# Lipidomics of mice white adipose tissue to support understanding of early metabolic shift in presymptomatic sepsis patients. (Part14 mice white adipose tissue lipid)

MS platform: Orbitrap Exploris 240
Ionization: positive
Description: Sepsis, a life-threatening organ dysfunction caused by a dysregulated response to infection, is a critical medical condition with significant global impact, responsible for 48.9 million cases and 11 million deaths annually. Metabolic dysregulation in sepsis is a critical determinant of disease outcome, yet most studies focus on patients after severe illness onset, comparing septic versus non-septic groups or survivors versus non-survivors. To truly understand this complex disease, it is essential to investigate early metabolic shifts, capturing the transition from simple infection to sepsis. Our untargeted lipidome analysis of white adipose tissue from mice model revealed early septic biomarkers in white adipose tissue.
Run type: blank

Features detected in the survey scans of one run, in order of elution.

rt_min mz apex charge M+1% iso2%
19.18 688.520 7.9e4 - - -
19.18 251.185 5.1e4 - - -
19.19 1072.794 6.6e4 - - -
19.19 744.653 5.3e4 - - -
19.19 934.029 5.2e4 - - -
19.19 500.379 5.0e4 - - -
19.21 818.595 9.0e4 - - -
19.21 753.561 8.5e4 - - -
19.21 956.710 7.8e4 - - -
19.21 895.334 6.2e4 - - -
19.21 522.204 5.8e4 - - -
19.21 508.457 4.9e4 - - -
19.22 760.227 7.7e4 - - -
19.22 796.582 7.7e4 - - -
19.22 725.529 7.3e4 - - -
19.22 333.300 5.8e4 - - -
19.22 765.061 5.5e4 - - -
19.22 972.390 5.1e4 3 94 -
19.22 666.687 4.9e4 - - -
19.23 894.663 7.6e4 - - -
19.23 911.665 7.5e4 - - -
19.23 799.589 7.3e4 - - -
19.23 705.521 6.9e4 - - -
19.23 770.563 6.2e4 - - -
19.23 914.347 6.1e4 - - -
19.23 300.202 5.9e4 - - -
19.23 691.506 5.8e4 - - -
19.23 786.576 5.4e4 - - -
19.24 695.021 1.0e5 - - -
19.24 1035.681 8.2e4 - - -
19.24 767.563 7.1e4 - - -
19.24 1020.771 5.6e4 - - -
19.24 893.659 5.1e4 - - -
19.24 1034.824 5.0e4 - - -
19.24 557.348 4.9e4 - - -
19.25 772.569 9.1e4 - - -
19.25 549.416 8.7e4 - - -
19.25 584.438 7.6e4 - - -
19.25 615.454 6.9e4 - - -
19.25 952.704 6.5e4 - - -
19.25 703.507 4.8e4 - - -
19.26 897.666 1.2e5 - - -
19.26 568.348 6.2e4 - - -
19.26 1159.857 4.7e4 - - -
19.27 749.548 1.2e5 - - -
19.27 832.608 1.0e5 - - -
19.27 862.623 6.6e4 - - -
19.27 245.128 5.5e4 - - -
19.28 701.859 9.6e4 - - -
19.28 607.960 7.4e4 - - -
19.28 755.552 7.4e4 - - -
19.28 604.791 7.1e4 - - -
19.28 1008.731 5.9e4 - - -
19.28 797.585 5.6e4 - - -
19.29 757.557 7.7e4 - - -
19.29 529.414 6.6e4 - - -
19.30 953.042 6.8e4 - - -
19.30 1076.764 6.5e4 - - -
19.30 553.408 5.9e4 - - -
19.30 460.365 5.0e4 - - -
19.30 554.176 4.7e4 - - -
19.31 543.842 8.3e4 - - -
19.31 934.028 8.1e4 - - -
19.31 631.393 6.5e4 2 70 -
19.31 520.395 6.4e4 - - -
19.31 658.477 5.5e4 - - -
19.31 424.897 4.9e4 - - -
19.33 450.415 9.2e4 - - -
19.33 782.582 8.7e4 1 53 -
19.33 795.584 7.0e4 - - -
19.33 775.067 5.9e4 - - -
19.33 1068.647 5.4e4 - - -
19.33 734.528 5.4e4 - - -
19.34 801.586 9.9e4 - - -
19.34 663.166 8.0e4 - - -
19.34 714.525 6.5e4 - - -
19.34 991.736 5.5e4 - - -
19.34 983.715 5.4e4 - - -
19.35 665.499 1.1e5 - - -
19.35 229.109 9.4e4 - - -
19.35 818.276 8.0e4 - - -
19.35 682.515 8.0e4 - - -
19.35 835.617 7.6e4 - - -
19.35 833.108 6.3e4 - - -
19.35 820.603 6.1e4 2 100 -
19.35 262.050 5.4e4 - - -
19.36 875.986 8.2e4 - - -
19.36 760.227 6.4e4 - - -
19.37 402.358 5.8e4 - - -
19.37 257.197 5.7e4 - - -
19.37 541.451 5.7e4 - - -
19.37 972.720 5.7e4 - - -
19.37 363.311 5.3e4 - - -
19.37 491.309 5.2e4 - - -
19.38 673.493 6.4e4 - - -
19.38 440.268 5.2e4 - - -
19.38 652.412 4.7e4 - - -
19.39 743.546 9.3e4 - - -
19.39 540.411 8.1e4 - - -
19.39 786.578 6.6e4 - - -
19.39 220.003 6.6e4 - - -
19.39 812.597 6.0e4 - - -
19.39 1041.633 5.5e4 - - -
19.39 369.429 5.4e4 - - -
19.39 665.461 5.4e4 - - -
19.40 803.589 1.1e5 - - -
19.40 933.694 1.0e5 - - -
19.40 571.429 6.8e4 - - -
19.40 717.523 6.2e4 - - -
19.41 855.971 9.4e4 - - -
19.41 1100.813 5.5e4 - - -
19.41 666.688 5.3e4 - - -
19.41 520.436 5.1e4 - - -
19.43 738.043 8.2e4 - - -
19.43 639.659 7.1e4 - - -
19.43 981.598 6.1e4 - - -
19.43 675.507 5.6e4 - - -
19.43 413.266 5.3e4 - - -
19.43 356.909 5.2e4 - - -
19.43 491.374 4.8e4 - - -
19.44 305.303 7.6e4 - - -
19.44 237.083 5.2e4 - - -
19.44 748.051 5.1e4 - - -
19.44 477.302 4.9e4 - - -
19.45 920.558 5.8e4 - - -
19.45 821.502 4.7e4 - - -
19.46 643.151 6.9e4 - - -
19.46 794.581 6.5e4 - - -
19.46 624.472 5.8e4 - - -
19.47 705.520 7.5e4 - - -
19.47 1101.817 6.8e4 - - -
19.47 740.885 6.4e4 - - -
19.47 603.453 5.4e4 - - -
19.47 291.253 5.2e4 - - -
19.47 893.661 4.8e4 - - -
19.48 820.601 8.3e4 - - -
19.48 834.615 6.8e4 - - -
19.48 1014.751 6.0e4 - - -
19.48 256.300 5.3e4 - - -
19.49 796.583 7.9e4 - - -
19.49 628.464 6.0e4 - - -
19.50 643.485 1.2e5 - - -
19.50 775.067 6.8e4 2 117 -
19.50 529.414 4.9e4 - - -
19.50 1129.835 4.7e4 - - -
19.51 691.506 7.3e4 - - -
19.51 537.535 6.6e4 - - -
19.51 380.337 6.6e4 - - -
19.51 491.309 5.9e4 - - -
19.51 631.393 5.8e4 2 95 -
19.51 717.521 5.4e4 - - -
19.51 744.653 5.1e4 - - -
19.51 1020.769 4.8e4 - - -
19.52 733.548 8.6e4 - - -
19.52 815.597 6.0e4 - - -
19.52 792.088 5.9e4 - - -
19.52 703.508 5.8e4 - - -
19.53 836.622 7.7e4 1 80 83
19.53 909.555 6.7e4 - - -
19.53 1072.795 5.5e4 - - -
19.53 673.414 5.3e4 - - -
19.53 427.267 4.7e4 - - -
19.55 1013.749 8.7e4 - - -
19.55 861.632 7.4e4 - - -
19.55 656.494 5.4e4 - - -
19.55 321.264 5.3e4 - - -
19.56 1006.720 1.3e5 - - -
19.56 732.547 1.1e5 - - -
19.56 825.606 6.7e4 - - -
19.56 1068.648 5.0e4 - - -
19.56 557.349 4.9e4 - - -
19.56 794.082 4.9e4 - - -
19.56 1021.701 4.8e4 - - -
19.56 585.477 4.8e4 - - -
19.57 778.584 1.2e5 - - -
19.57 797.929 1.0e5 1 69 -
19.57 402.270 4.7e4 - - -
19.58 818.593 8.9e4 - - -
19.58 783.576 7.3e4 - - -
19.58 848.627 6.4e4 - - -
19.58 554.176 5.2e4 - - -
19.59 839.625 1.3e5 - - -
19.59 926.687 1.1e5 - - -
19.59 624.138 9.3e4 - - -
19.59 1072.294 7.8e4 - - -
19.59 726.532 7.6e4 - - -
19.59 953.041 7.3e4 - - -
19.59 342.192 6.5e4 - - -
19.59 569.433 6.5e4 - - -
19.59 775.689 5.6e4 - - -
19.59 1034.824 5.3e4 - - -
19.59 573.359 5.3e4 - - -
19.60 801.586 9.3e4 - - -
19.60 780.573 9.1e4 - - -
19.60 777.234 7.0e4 - - -
19.60 460.365 5.4e4 - - -
19.60 665.461 5.3e4 - - -
19.60 760.057 4.7e4 - - -
19.61 453.344 8.3e4 - - -
19.61 895.335 7.7e4 - - -
